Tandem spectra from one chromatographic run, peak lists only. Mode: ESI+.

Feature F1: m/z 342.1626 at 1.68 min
mz_array: [84.083,110.069,120.081,156.077,180.087,182.077,198.981,207.112,211.067,235.109,237.126,265.116,322.126,323.127,340.112,340.145,340.182,340.654]
intensity_array: [72,49,47,59,46,54,49,54,43,54,49,98,44,63,44,100,69,47]

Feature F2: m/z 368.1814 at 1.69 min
mz_array: [84.080,128.066,138.055,150.054,173.077,176.069,188.068,199.050,205.097,236.071,238.068,264.088,270.110,277.126,350.165,366.138,366.177,368.182]
intensity_array: [33,19,20,23,16,29,24,17,16,19,26,18,16,18,66,25,21,100]

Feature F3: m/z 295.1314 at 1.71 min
mz_array: [84.082,98.107,112.086,114.068,120.081,130.087,148.058,152.056,166.071,167.115,173.090,188.072,277.116,277.153,293.113,293.155,293.292,295.133]
intensity_array: [20,8,13,37,73,14,16,13,19,11,11,9,8,8,14,17,13,100]

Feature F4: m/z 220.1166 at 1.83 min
mz_array: [84.084,86.096,90.057,111.041,116.035,156.077,157.133,166.064,173.119,178.075,189.038,189.095,197.100,207.125,209.104,210.109,216.112,220.114]
intensity_array: [15,9,18,12,9,18,21,10,9,10,9,11,19,9,9,12,10,100]

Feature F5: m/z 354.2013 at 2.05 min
mz_array: [116.071,120.081,136.081,147.110,151.124,152.108,156.073,272.121,274.082,291.103,295.159,308.196,310.213,334.163,335.175,352.141,352.179,354.203]
intensity_array: [8,7,9,7,7,8,16,7,8,8,8,18,10,9,8,8,14,100]

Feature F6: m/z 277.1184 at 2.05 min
mz_array: [84.081,86.098,114.063,120.079,147.062,158.093,166.058,168.081,180.105,186.091,188.067,195.095,199.178,218.073,231.116,260.093,271.065,277.122]
intensity_array: [24,38,19,51,22,21,18,23,26,37,23,27,20,22,41,26,20,100]

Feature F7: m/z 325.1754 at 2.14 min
mz_array: [86.095,111.043,116.071,137.047,152.058,156.076,156.101,172.058,178.071,190.089,207.109,230.155,282.027,288.085,306.210,323.132,323.160,325.173]
intensity_array: [14,9,12,14,9,10,7,7,9,8,21,7,7,7,10,8,14,100]

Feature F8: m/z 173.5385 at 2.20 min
mz_array: [86.097,90.066,113.965,129.004,132.099,138.007,147.015,148.040,152.048,155.973,156.138,161.012,161.047,162.028,163.033,163.054,170.017,171.034]
intensity_array: [7,8,9,8,9,10,20,36,9,10,8,100,13,23,8,10,33,11]

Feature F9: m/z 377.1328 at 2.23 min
mz_array: [86.099,170.058,233.129,244.154,261.145,295.153,299.102,317.109,335.166,358.133,359.151,360.155,367.197,372.872,373.205,375.170,375.222,377.136]
intensity_array: [58,58,39,32,36,37,46,53,33,31,75,35,36,47,35,100,35,95]

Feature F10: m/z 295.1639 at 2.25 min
mz_array: [86.097,120.043,123.116,130.054,152.071,152.928,164.021,193.136,215.048,225.128,234.113,249.119,263.172,265.190,275.146,280.164,293.186,295.167]
intensity_array: [18,16,19,15,19,18,15,18,15,20,15,15,16,31,21,17,49,100]

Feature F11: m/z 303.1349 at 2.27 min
mz_array: [86.099,116.068,143.118,144.099,169.072,171.113,185.126,195.091,196.093,205.071,208.098,224.088,283.092,283.166,285.120,286.121,301.123,303.135]
intensity_array: [9,9,20,4,7,12,5,100,6,5,5,5,5,4,34,7,10,54]

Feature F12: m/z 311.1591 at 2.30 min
mz_array: [112.038,116.071,120.077,193.097,211.111,213.096,245.133,249.126,264.168,265.249,267.140,292.141,292.172,293.155,309.098,309.142,309.177,311.158]
intensity_array: [4,3,4,13,5,3,4,3,7,4,4,4,5,7,4,6,15,100]

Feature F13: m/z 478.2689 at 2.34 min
mz_array: [84.044,101.069,116.072,120.081,148.065,207.147,218.091,232.113,247.131,434.758,468.160,475.191,475.716,476.129,476.215,476.258,476.716,478.270]
intensity_array: [21,11,15,11,10,11,10,10,12,24,11,13,12,11,24,18,12,100]

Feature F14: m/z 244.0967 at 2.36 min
mz_array: [102.966,103.052,107.049,126.081,129.061,131.049,145.060,155.066,166.061,188.071,193.038,193.058,205.078,214.125,219.980,231.074,234.120,244.094]
intensity_array: [6,9,8,6,7,9,6,6,6,6,6,8,8,7,7,6,6,100]

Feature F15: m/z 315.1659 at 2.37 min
mz_array: [84.082,114.066,144.078,166.061,208.094,209.025,235.107,236.093,250.108,253.115,254.125,260.093,278.102,279.105,297.152,313.118,313.142,315.165]
intensity_array: [14,100,14,14,21,20,13,69,28,36,17,18,66,18,18,22,23,65]

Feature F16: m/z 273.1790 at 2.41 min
mz_array: [86.096,107.051,116.070,120.081,150.066,158.110,169.078,172.135,175.121,191.072,194.161,219.159,226.153,236.101,254.143,255.162,271.170,273.181]
intensity_array: [8,6,5,7,6,5,6,11,5,12,5,8,5,5,6,6,9,100]

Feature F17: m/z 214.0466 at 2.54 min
mz_array: [125.988,126.036,129.955,136.052,137.115,150.968,163.012,173.971,191.966,192.048,192.119,195.089,197.077,198.107,204.034,207.086,209.980,214.050]
intensity_array: [22,19,12,12,13,46,16,12,32,13,14,12,12,12,12,25,18,100]

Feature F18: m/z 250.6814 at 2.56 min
mz_array: [86.096,100.081,132.100,138.054,151.121,157.112,185.134,204.068,207.150,211.153,214.050,219.052,221.137,228.177,232.109,233.113,234.166,249.110]
intensity_array: [100,11,24,11,13,12,17,13,13,24,12,11,10,13,52,11,12,19]

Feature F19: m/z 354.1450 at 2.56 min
mz_array: [86.099,120.081,144.075,150.053,177.061,180.075,188.084,189.067,207.071,225.088,273.069,275.118,292.143,310.161,352.161,352.191,352.224,354.146]
intensity_array: [36,30,23,45,25,22,35,21,21,34,25,29,20,26,25,37,30,100]

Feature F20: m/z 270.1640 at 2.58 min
mz_array: [120.059,130.062,141.068,144.079,147.042,148.048,155.118,163.076,189.135,191.066,192.075,193.106,212.175,223.071,223.145,235.169,251.005,251.152]
intensity_array: [26,17,11,18,100,11,15,12,13,73,23,10,23,12,21,13,13,11]

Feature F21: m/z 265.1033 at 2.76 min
mz_array: [84.082,86.096,101.028,120.083,122.073,129.071,138.067,172.122,211.015,213.048,216.062,233.079,243.129,244.129,253.177,257.124,259.128,265.103]
intensity_array: [5,3,2,2,3,3,4,4,4,3,3,3,3,3,3,4,3,100]

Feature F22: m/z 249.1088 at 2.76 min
mz_array: [83.086,107.090,108.103,118.065,136.077,147.095,157.084,167.142,186.848,195.143,203.082,218.009,225.150,227.079,233.151,235.069,240.151,249.110]
intensity_array: [4,8,4,4,5,4,4,7,4,5,5,4,8,4,5,7,6,100]

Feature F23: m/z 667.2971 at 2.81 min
mz_array: [136.076,140.071,142.086,143.117,147.072,164.069,174.055,195.073,204.065,206.082,226.081,313.109,323.159,345.144,519.220,635.266,649.293,667.298]
intensity_array: [15,14,28,9,16,39,12,9,32,14,9,11,11,25,12,13,25,100]

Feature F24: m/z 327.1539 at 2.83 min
mz_array: [126.090,164.069,178.124,182.082,183.079,222.110,224.127,239.115,250.104,266.139,267.132,275.116,284.224,285.099,291.136,292.121,325.131,325.175]
intensity_array: [23,100,32,61,34,37,51,25,53,33,36,25,24,22,39,38,40,29]

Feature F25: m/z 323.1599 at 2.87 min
mz_array: [86.097,123.126,130.084,136.076,164.071,174.065,178.129,182.079,209.117,213.152,235.108,236.762,245.987,250.109,261.037,278.166,321.187,321.245]
intensity_array: [31,22,21,57,81,23,20,100,20,29,36,23,18,49,19,21,48,21]

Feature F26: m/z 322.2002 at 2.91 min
mz_array: [86.099,97.065,110.072,120.077,143.091,150.093,154.957,160.113,170.079,177.052,204.133,205.142,206.075,222.128,222.149,312.680,320.177,322.202]
intensity_array: [12,8,7,6,6,6,6,7,7,7,18,8,6,9,11,8,8,100]

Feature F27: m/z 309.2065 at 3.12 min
mz_array: [81.039,152.071,159.115,162.026,163.118,164.070,165.119,182.083,204.049,204.080,220.143,237.026,273.181,278.053,278.824,292.074,307.155,307.187]
intensity_array: [43,68,60,42,41,74,51,59,57,44,43,45,58,43,47,47,100,55]

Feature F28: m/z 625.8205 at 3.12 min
mz_array: [129.102,167.076,169.131,187.141,215.137,245.109,253.129,421.207,606.244,607.286,622.852,623.030,623.061,623.240,623.275,624.244,624.302,625.828]
intensity_array: [43,28,57,49,49,51,30,30,33,30,29,30,44,53,52,42,44,100]

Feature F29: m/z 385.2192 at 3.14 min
mz_array: [85.063,86.098,124.078,159.075,220.123,228.112,235.038,302.191,315.150,333.844,344.111,347.186,365.201,372.090,382.282,383.117,383.212,385.220]
intensity_array: [8,8,6,13,9,7,7,15,7,8,7,18,18,9,7,9,15,100]

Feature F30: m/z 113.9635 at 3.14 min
mz_array: [90.948,113.962]
intensity_array: [25,100]

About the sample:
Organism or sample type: Mus musculus
Mass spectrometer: maXis
Preparation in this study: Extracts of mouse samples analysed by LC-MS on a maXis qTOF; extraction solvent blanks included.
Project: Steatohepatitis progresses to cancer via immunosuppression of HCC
